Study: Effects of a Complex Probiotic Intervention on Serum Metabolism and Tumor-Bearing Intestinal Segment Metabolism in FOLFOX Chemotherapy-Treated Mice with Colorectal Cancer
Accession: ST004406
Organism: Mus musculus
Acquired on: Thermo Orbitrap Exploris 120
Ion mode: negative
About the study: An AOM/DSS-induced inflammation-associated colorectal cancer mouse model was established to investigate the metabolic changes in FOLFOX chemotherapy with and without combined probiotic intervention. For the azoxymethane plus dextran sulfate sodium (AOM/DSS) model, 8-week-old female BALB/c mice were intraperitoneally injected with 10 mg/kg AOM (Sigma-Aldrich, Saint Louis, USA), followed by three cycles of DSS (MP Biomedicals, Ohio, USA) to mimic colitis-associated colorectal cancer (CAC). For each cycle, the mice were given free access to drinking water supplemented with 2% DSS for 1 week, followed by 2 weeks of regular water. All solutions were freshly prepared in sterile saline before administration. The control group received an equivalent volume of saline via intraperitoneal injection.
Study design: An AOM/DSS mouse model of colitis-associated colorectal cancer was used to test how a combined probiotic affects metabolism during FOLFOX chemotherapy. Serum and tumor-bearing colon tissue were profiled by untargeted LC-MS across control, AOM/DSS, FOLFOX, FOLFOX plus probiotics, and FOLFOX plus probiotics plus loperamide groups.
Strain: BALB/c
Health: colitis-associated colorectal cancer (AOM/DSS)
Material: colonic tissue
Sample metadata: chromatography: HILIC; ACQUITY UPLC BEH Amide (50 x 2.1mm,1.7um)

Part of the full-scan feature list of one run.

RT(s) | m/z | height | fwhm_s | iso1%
146 | 236.991 | 2.1e5 | 19 | 16
146 | 381.006 | 2.0e5 | 11 | -
146 | 301.979 | 1.9e5 | 14 | -
146 | 383.981 | 1.7e5 | 13 | -
146 | 396.981 | 1.5e5 | 9 | -
146 | 368.005 | 1.2e5 | 12 | -
146 | 399.955 | 1.1e5 | 14 | -
146 | 465.983 | 1.0e5 | 6 | -
146 | 481.958 | 1.0e5 | 6 | -
146 | 463.008 | 9.7e4 | 6 | -
146 | 192.958 | 9.5e4 | 34 | -
146 | 278.928 | 9.2e4 | 20 | -
147 | 266.084 | 2.5e5 | 3 | -
147 | 496.266 | 2.4e5 | 3 | -
147 | 201.087 | 1.0e5 | 3 | -
147 | 173.092 | 1.0e5 | 3 | -
148 | 306.082 | 8.8e5 | 4 | 22
148 | 327.217 | 8.3e5 | 5 | 18
148 | 597.302 | 6.9e5 | 3 | -
148 | 201.124 | 5.7e5 | 3 | -
148 | 392.227 | 1.8e5 | 4 | -
148 | 265.022 | 1.8e5 | 3 | -
148 | 389.289 | 1.8e5 | 156 | -
148 | 407.035 | 1.5e5 | 3 | -
148 | 328.077 | 1.5e5 | 5 | -
148 | 420.036 | 1.3e5 | 3 | -
148 | 390.212 | 1.2e5 | 4 | -
148 | 391.059 | 1.2e5 | 3 | -
148 | 489.038 | 1.1e5 | 3 | -
149 | 246.074 | 1.2e6 | 4 | 13
149 | 329.232 | 1.1e6 | 5 | 20
149 | 322.060 | 6.4e5 | 4 | 13
149 | 262.048 | 6.3e5 | 4 | 17
149 | 147.045 | 6.2e5 | 5 | -
149 | 249.048 | 5.7e5 | 4 | 11
149 | 286.002 | 3.4e5 | 8 | -
149 | 404.061 | 3.0e5 | 4 | -
149 | 309.057 | 2.7e5 | 4 | -
149 | 388.085 | 2.5e5 | 4 | -
149 | 146.045 | 2.5e5 | 3 | -
149 | 204.063 | 1.9e5 | 3 | -
149 | 411.139 | 1.9e5 | 3 | -
149 | 449.063 | 1.6e5 | 3 | -
149 | 351.131 | 1.6e5 | 3 | -
149 | 325.034 | 1.6e5 | 3 | -
149 | 240.046 | 1.5e5 | 23 | -
149 | 468.012 | 1.1e5 | 3 | -
149 | 502.039 | 1.1e5 | 3 | -
149 | 485.117 | 1.1e5 | 3 | -
150 | 364.086 | 1.2e6 | 3 | 12
150 | 367.060 | 8.8e5 | 3 | 12
150 | 380.060 | 8.0e5 | 3 | 12
150 | 628.169 | 6.4e5 | 3 | -
150 | 383.034 | 5.7e5 | 3 | -
150 | 565.174 | 3.7e5 | 3 | -
150 | 446.090 | 3.0e5 | 3 | -
150 | 601.150 | 2.9e5 | 3 | -
150 | 462.063 | 2.8e5 | 3 | -
150 | 465.037 | 2.1e5 | 3 | -
150 | 318.060 | 1.7e5 | 3 | -
150 | 340.042 | 1.7e5 | 3 | -
150 | 199.037 | 3.0e5 | 3 | -
150 | 302.096 | 9.9e4 | 9 | -
151 | 326.091 | 1.2e6 | 8 | 24
151 | 217.119 | 1.2e6 | 4 | 8
151 | 224.067 | 3.9e5 | 7 | -
151 | 436.086 | 3.5e5 | 3 | -
151 | 349.099 | 3.3e5 | 7 | -
151 | 267.025 | 2.9e5 | 6 | -
151 | 195.044 | 2.7e5 | 3 | -
151 | 292.129 | 2.4e5 | 3 | -
151 | 368.050 | 2.1e5 | 4 | -
151 | 272.034 | 1.8e5 | 6 | -
151 | 155.046 | 1.8e5 | 12 | -
151 | 172.061 | 1.7e5 | 15 | -
151 | 87.045 | 1.6e5 | 3 | -
151 | 213.051 | 1.4e5 | 9 | -
151 | 112.040 | 1.4e5 | 32 | -
151 | 170.079 | 1.3e5 | 3 | -
151 | 124.983 | 1.3e5 | 6 | -
151 | 458.068 | 1.2e5 | 3 | -
151 | 240.098 | 1.1e5 | 6 | -
151 | 288.060 | 1.0e5 | 3 | -
151 | 270.057 | 1.0e5 | 9 | -
151 | 294.039 | 9.4e4 | 6 | -
152 | 212.090 | 1.2e6 | 4 | 9
152 | 272.098 | 1.0e6 | 5 | 17
152 | 203.082 | 9.9e5 | 3 | -
152 | 256.235 | 9.3e5 | 120 | -
152 | 237.972 | 9.0e5 | 3 | -
152 | 293.175 | 8.2e5 | 14 | 19
152 | 288.075 | 7.5e5 | 5 | -
152 | 221.092 | 6.6e5 | 3 | -
152 | 228.063 | 5.8e5 | 4 | -
152 | 273.065 | 5.6e5 | 5 | -
152 | 336.061 | 4.8e5 | 4 | -
152 | 234.998 | 4.4e5 | 3 | -
152 | 167.020 | 3.7e5 | 23 | -
152 | 253.946 | 3.5e5 | 4 | -
152 | 266.041 | 3.5e5 | 7 | -
152 | 226.082 | 3.5e5 | 7 | -
152 | 289.103 | 3.4e5 | 3 | -
152 | 289.078 | 3.0e5 | 4 | -
152 | 283.163 | 2.8e5 | 3 | -
152 | 305.055 | 2.7e5 | 8 | 31
152 | 102.027 | 2.5e5 | 25 | -
152 | 370.077 | 2.4e5 | 5 | -
152 | 215.108 | 2.3e5 | 3 | -
152 | 328.980 | 2.3e5 | 3 | -
152 | 321.050 | 2.2e5 | 5 | -
152 | 299.137 | 2.2e5 | 3 | -
152 | 354.101 | 2.1e5 | 5 | -
152 | 343.171 | 2.1e5 | 3 | -
152 | 285.083 | 1.9e5 | 5 | -
152 | 275.117 | 1.9e5 | 5 | -
152 | 352.098 | 1.8e5 | 3 | -
152 | 215.064 | 1.7e5 | 4 | -
152 | 291.094 | 1.6e5 | 4 | -
152 | 344.954 | 1.6e5 | 3 | -
152 | 234.986 | 1.5e5 | 3 | -
152 | 250.972 | 1.5e5 | 3 | -
152 | 131.084 | 1.5e5 | 4 | -
152 | 85.029 | 1.4e5 | 5 | -
152 | 359.149 | 1.4e5 | 3 | -
152 | 275.072 | 1.3e5 | 5 | -
152 | 174.977 | 1.2e5 | 3 | -
152 | 231.082 | 1.2e5 | 3 | -
152 | 221.154 | 1.1e5 | 6 | -
152 | 158.048 | 1.1e5 | 7 | -
152 | 236.105 | 1.0e5 | 13 | -
152 | 303.094 | 1.0e5 | 3 | -
152 | 311.072 | 9.7e4 | 9 | -
152 | 356.170 | 9.4e4 | 8 | -
152 | 199.072 | 9.2e4 | 11 | -
152 | 219.080 | 1.6e5 | 2 | -
152 | 158.082 | 1.0e5 | 3 | -
152 | 386.052 | 1.0e5 | 5 | -
153 | 322.076 | 6.6e5 | 3 | -
153 | 254.079 | 1.6e5 | 3 | -
153 | 321.079 | 1.4e5 | 3 | -
153 | 452.079 | 1.0e5 | 5 | -
154 | 303.080 | 3.7e5 | 3 | -
154 | 300.105 | 3.6e5 | 3 | -
154 | 272.061 | 3.6e5 | 9 | -
154 | 437.212 | 2.7e5 | 3 | -
154 | 319.053 | 1.4e5 | 3 | -
154 | 262.954 | 1.3e5 | 23 | -
154 | 125.899 | 9.6e4 | 44 | -
154 | 99.006 | 2.9e5 | 23 | -
154 | 285.093 | 2.6e5 | 3 | -
154 | 338.117 | 1.6e5 | 3 | -
155 | 278.113 | 3.9e5 | 3 | -
155 | 102.056 | 1.3e5 | 4 | -
155 | 196.001 | 1.2e5 | 12 | -
155 | 299.185 | 1.1e5 | 3 | -
156 | 385.160 | 3.5e5 | 3 | -
156 | 427.171 | 2.3e5 | 4 | 24
156 | 133.050 | 1.5e5 | 3 | -
156 | 113.035 | 1.3e5 | 43 | -
156 | 177.990 | 6.1e5 | 10 | -
156 | 103.003 | 5.2e5 | 21 | -
156 | 119.034 | 5.1e5 | 5 | -
156 | 284.266 | 4.5e5 | 103 | -
156 | 344.134 | 4.2e5 | 5 | -
156 | 134.047 | 3.9e5 | 22 | -
156 | 330.166 | 3.4e5 | 4 | 15
156 | 327.191 | 3.2e5 | 3 | -
156 | 235.075 | 1.9e5 | 3 | -
156 | 159.029 | 1.7e5 | 5 | -
156 | 342.118 | 1.6e5 | 4 | -
156 | 172.957 | 1.5e5 | 40 | -
156 | 221.066 | 1.3e5 | 23 | -
156 | 367.104 | 1.1e5 | 5 | -
156 | 264.144 | 1.1e5 | 3 | -
156 | 296.226 | 1.1e5 | 3 | -
157 | 244.082 | 1.1e6 | 5 | 10
157 | 155.020 | 1.1e6 | 4 | -
157 | 179.055 | 9.3e5 | 5 | 7
157 | 225.108 | 7.5e5 | 5 | 8
157 | 262.092 | 7.3e5 | 5 | 13
157 | 296.181 | 5.7e5 | 3 | -
157 | 310.149 | 4.5e5 | 3 | -
157 | 208.118 | 3.9e5 | 4 | -
157 | 189.066 | 3.5e5 | 4 | -
157 | 227.139 | 3.1e5 | 4 | -
157 | 351.176 | 2.9e5 | 3 | -
157 | 209.066 | 2.6e5 | 5 | -
157 | 548.374 | 2.2e5 | 3 | -
157 | 393.186 | 2.1e5 | 3 | -
157 | 198.089 | 1.9e5 | 5 | -
157 | 308.134 | 1.7e5 | 3 | -
157 | 113.024 | 1.7e5 | 5 | -
157 | 260.077 | 1.7e5 | 5 | -
157 | 226.074 | 1.1e5 | 3 | -
157 | 551.349 | 1.1e5 | 3 | -
157 | 304.124 | 9.2e4 | 6 | -
158 | 282.251 | 1.0e6 | 120 | -
158 | 253.216 | 1.0e6 | 122 | 20
158 | 280.235 | 7.0e5 | 117 | -
158 | 278.087 | 4.4e5 | 5 | 13
158 | 364.280 | 3.2e5 | 3 | -
158 | 323.117 | 2.2e5 | 3 | -
158 | 304.095 | 1.7e5 | 3 | -
158 | 281.013 | 1.5e5 | 5 | -
158 | 131.034 | 1.4e5 | 18 | -
158 | 322.113 | 1.1e5 | 3 | -
158 | 137.024 | 1.1e5 | 38 | -
158 | 139.026 | 1.2e6 | 4 | -
158 | 154.036 | 9.6e5 | 14 | 5
158 | 138.042 | 5.1e5 | 5 | -
158 | 348.126 | 3.6e5 | 4 | -
158 | 468.169 | 2.8e5 | 3 | -
158 | 264.034 | 2.2e5 | 5 | -
158 | 96.020 | 2.2e5 | 5 | -
158 | 183.028 | 2.1e5 | 4 | -
158 | 467.185 | 2.0e5 | 3 | -
158 | 176.056 | 1.6e5 | 3 | -
158 | 347.142 | 1.6e5 | 3 | -
158 | 209.045 | 1.3e5 | 21 | -
158 | 263.050 | 1.2e5 | 5 | -
158 | 365.088 | 9.7e4 | 5 | -
159 | 228.083 | 9.8e5 | 7 | -
159 | 116.035 | 4.7e5 | 3 | -
159 | 266.025 | 1.5e5 | 5 | -
159 | 102.019 | 1.4e5 | 31 | -
159 | 282.983 | 1.3e5 | 7 | -
159 | 364.086 | 1.2e5 | 5 | -
159 | 267.232 | 9.9e4 | 50 | -
160 | 229.144 | 5.0e5 | 4 | 13
160 | 267.008 | 3.3e5 | 8 | -
160 | 142.050 | 1.4e5 | 4 | -
160 | 301.130 | 1.2e5 | 3 | -
160 | 340.020 | 1.2e5 | 9 | -
160 | 307.098 | 1.0e5 | 7 | -
160 | 272.061 | 5.3e5 | 7 | -
160 | 187.108 | 3.4e5 | 3 | -
160 | 299.072 | 2.6e5 | 6 | -
160 | 223.019 | 1.8e5 | 15 | -
161 | 314.979 | 1.5e5 | 8 | -
161 | 156.052 | 1.1e5 | 7 | -
162 | 219.977 | 1.1e6 | 9 | -
162 | 130.050 | 4.1e5 | 3 | -
162 | 222.951 | 2.9e5 | 7 | -
162 | 301.980 | 2.6e5 | 7 | -
162 | 396.981 | 2.2e5 | 7 | -
162 | 307.263 | 1.6e5 | 57 | -
162 | 220.995 | 1.6e5 | 10 | -
162 | 383.980 | 1.6e5 | 7 | -
162 | 463.008 | 1.6e5 | 7 | -
162 | 203.029 | 1.5e5 | 16 | -
162 | 478.983 | 1.3e5 | 7 | -
162 | 399.955 | 1.1e5 | 7 | -
162 | 465.982 | 1.0e5 | 4 | -
162 | 229.007 | 9.9e4 | 8 | -
162 | 262.954 | 9.4e4 | 7 | -
162 | 219.007 | 9.2e4 | 10 | -
162 | 244.043 | 8.4e5 | 7 | -
162 | 237.087 | 4.3e5 | 3 | -
162 | 181.071 | 4.3e5 | 5 | -
162 | 244.066 | 3.2e5 | 6 | -
162 | 162.939 | 3.1e5 | 7 | -
162 | 219.047 | 1.7e5 | 6 | -
163 | 230.046 | 1.1e6 | 4 | 8
163 | 233.021 | 7.3e5 | 4 | -
163 | 246.020 | 3.5e5 | 4 | -
163 | 226.996 | 2.8e5 | 7 | -
163 | 253.030 | 2.8e5 | 9 | -
163 | 293.029 | 2.7e5 | 4 | 15
163 | 379.084 | 2.0e5 | 3 | -
163 | 391.008 | 1.7e5 | 3 | -
163 | 319.076 | 1.7e5 | 3 | -
163 | 404.008 | 1.6e5 | 4 | -
163 | 336.061 | 1.4e5 | 8 | -
163 | 486.010 | 1.3e5 | 4 | -
163 | 312.049 | 1.1e5 | 3 | -
163 | 228.993 | 9.2e4 | 9 | -
164 | 306.032 | 9.9e5 | 4 | 9
164 | 236.004 | 7.0e5 | 8 | -
164 | 328.106 | 5.3e5 | 3 | 15
164 | 372.057 | 4.8e5 | 4 | 24
164 | 388.033 | 4.8e5 | 4 | 15
164 | 215.032 | 4.0e5 | 5 | -
164 | 470.035 | 2.0e5 | 5 | -
164 | 309.006 | 1.8e5 | 4 | -
164 | 284.061 | 1.5e5 | 7 | -
164 | 375.031 | 1.4e5 | 3 | -
164 | 448.043 | 1.4e5 | 4 | -
164 | 314.063 | 1.4e5 | 7 | -
164 | 255.046 | 1.3e5 | 8 | -
164 | 248.994 | 1.2e5 | 3 | -
164 | 454.060 | 1.1e5 | 3 | -
164 | 473.010 | 9.3e4 | 3 | -
164 | 147.066 | 9.2e4 | 3 | -
164 | 258.145 | 6.3e5 | 3 | -
164 | 211.001 | 4.8e5 | 3 | -
164 | 174.992 | 2.7e5 | 9 | -
164 | 357.107 | 1.5e5 | 3 | -
164 | 192.958 | 1.0e5 | 7 | -
164 | 270.057 | 9.2e4 | 7 | -
165 | 283.027 | 8.4e5 | 9 | 17
165 | 299.005 | 7.6e5 | 9 | -
165 | 187.108 | 6.6e5 | 3 | -
165 | 203.999 | 5.3e5 | 8 | 15
165 | 173.092 | 3.6e5 | 4 | -
165 | 365.030 | 2.8e5 | 7 | 20
165 | 286.002 | 2.4e5 | 7 | 15
165 | 234.975 | 2.2e5 | 16 | -
165 | 206.974 | 1.8e5 | 7 | -
165 | 361.988 | 1.6e5 | 7 | -
165 | 456.992 | 1.2e5 | 7 | -
165 | 119.946 | 1.1e5 | 7 | -
166 | 359.013 | 6.0e5 | 7 | 20
166 | 381.006 | 3.8e5 | 7 | -
166 | 343.036 | 2.7e5 | 7 | 36
166 | 235.973 | 2.7e5 | 16 | -
166 | 374.991 | 2.6e5 | 7 | -
166 | 441.016 | 2.3e5 | 6 | -
166 | 116.928 | 1.7e5 | 8 | -
166 | 368.005 | 1.1e5 | 6 | -
166 | 523.017 | 1.0e5 | 3 | -
166 | 538.993 | 9.8e4 | 6 | -
166 | 425.038 | 9.3e4 | 6 | -
166 | 167.020 | 4.9e5 | 7 | -
166 | 302.072 | 4.7e5 | 6 | -
166 | 203.103 | 3.6e5 | 4 | -
166 | 137.035 | 1.5e5 | 3 | -
167 | 558.981 | 5.5e5 | 3 | -
167 | 351.096 | 1.1e5 | 5 | -
167 | 306.061 | 1.0e5 | 5 | -
168 | 387.106 | 5.9e5 | 6 | -
168 | 403.101 | 4.3e5 | 7 | -
168 | 398.079 | 2.3e5 | 5 | -
168 | 1039.056 | 2.1e5 | 5 | 42
168 | 306.085 | 1.6e5 | 5 | -
168 | 383.068 | 1.1e5 | 5 | -
168 | 417.321 | 1.0e5 | 66 | -
168 | 169.061 | 9.4e4 | 7 | -
168 | 937.100 | 1.1e6 | 3 | 171
168 | 999.607 | 1.1e6 | 3 | 76
168 | 1062.114 | 9.8e5 | 3 | 178
168 | 79.957 | 9.0e5 | 4 | -
168 | 1186.627 | 8.9e5 | 2 | 111
168 | 812.085 | 8.8e5 | 3 | 79
168 | 1124.622 | 8.6e5 | 3 | 111
168 | 125.006 | 7.1e5 | 4 | -
168 | 885.082 | 6.1e5 | 3 | 72
168 | 374.035 | 5.7e5 | 4 | -
168 | 947.588 | 5.6e5 | 3 | 89
168 | 1011.094 | 5.1e5 | 4 | -
168 | 1010.095 | 4.9e5 | 3 | -
168 | 1146.098 | 4.8e5 | 4 | 56
168 | 1135.111 | 4.1e5 | 3 | 76
168 | 956.574 | 3.3e5 | 3 | 37
168 | 338.011 | 3.1e5 | 4 | -
168 | 753.071 | 3.0e5 | 3 | -
168 | 83.231 | 2.9e5 | 3 | -
168 | 1018.083 | 2.8e5 | 3 | 63
168 | 97.122 | 2.8e5 | 3 | -
168 | 1143.098 | 2.6e5 | 3 | -
168 | 1162.073 | 2.5e5 | 4 | -
168 | 628.056 | 2.3e5 | 4 | -
168 | 316.033 | 2.1e5 | 7 | -
168 | 244.129 | 1.9e5 | 5 | -
168 | 326.995 | 1.8e5 | 6 | -
168 | 503.040 | 1.5e5 | 4 | -
168 | 367.091 | 1.1e5 | 5 | -
169 | 105.019 | 9.2e5 | 6 | -
169 | 948.089 | 3.1e5 | 3 | 160
169 | 1073.104 | 3.1e5 | 3 | 157
169 | 125.004 | 2.9e5 | 4 | -
169 | 1137.107 | 2.8e5 | 3 | -
169 | 893.068 | 2.8e5 | 3 | -
169 | 309.279 | 1.8e5 | 54 | -
169 | 1082.585 | 1.7e5 | 3 | -
169 | 905.595 | 1.5e5 | 3 | -
169 | 158.045 | 1.5e5 | 13 | -
169 | 1137.608 | 1.5e5 | 3 | -
169 | 211.039 | 1.5e5 | 4 | -
169 | 206.030 | 1.5e5 | 9 | -
169 | 957.074 | 1.3e5 | 3 | 94
169 | 843.083 | 1.2e5 | 3 | -
170 | 327.232 | 9.0e5 | 72 | -
170 | 896.072 | 8.8e5 | 5 | 28
170 | 181.028 | 7.3e5 | 5 | -
170 | 1021.085 | 7.0e5 | 5 | 45
170 | 912.044 | 5.6e5 | 5 | 26
170 | 1037.059 | 3.5e5 | 5 | 39
170 | 822.575 | 2.3e5 | 4 | 66
170 | 277.216 | 1.7e5 | 91 | -
170 | 1029.071 | 1.6e5 | 4 | -
170 | 227.128 | 1.6e5 | 3 | -
170 | 1154.085 | 1.6e5 | 3 | -
170 | 134.894 | 1.3e5 | 13 | -
170 | 1091.580 | 1.3e5 | 3 | 108
170 | 1164.069 | 1.2e5 | 3 | -
170 | 415.305 | 1.2e5 | 43 | -
170 | 967.563 | 1.1e5 | 4 | -
170 | 301.216 | 1.1e5 | 52 | -
170 | 1029.569 | 9.9e4 | 3 | -
170 | 1154.586 | 9.8e4 | 4 | 193
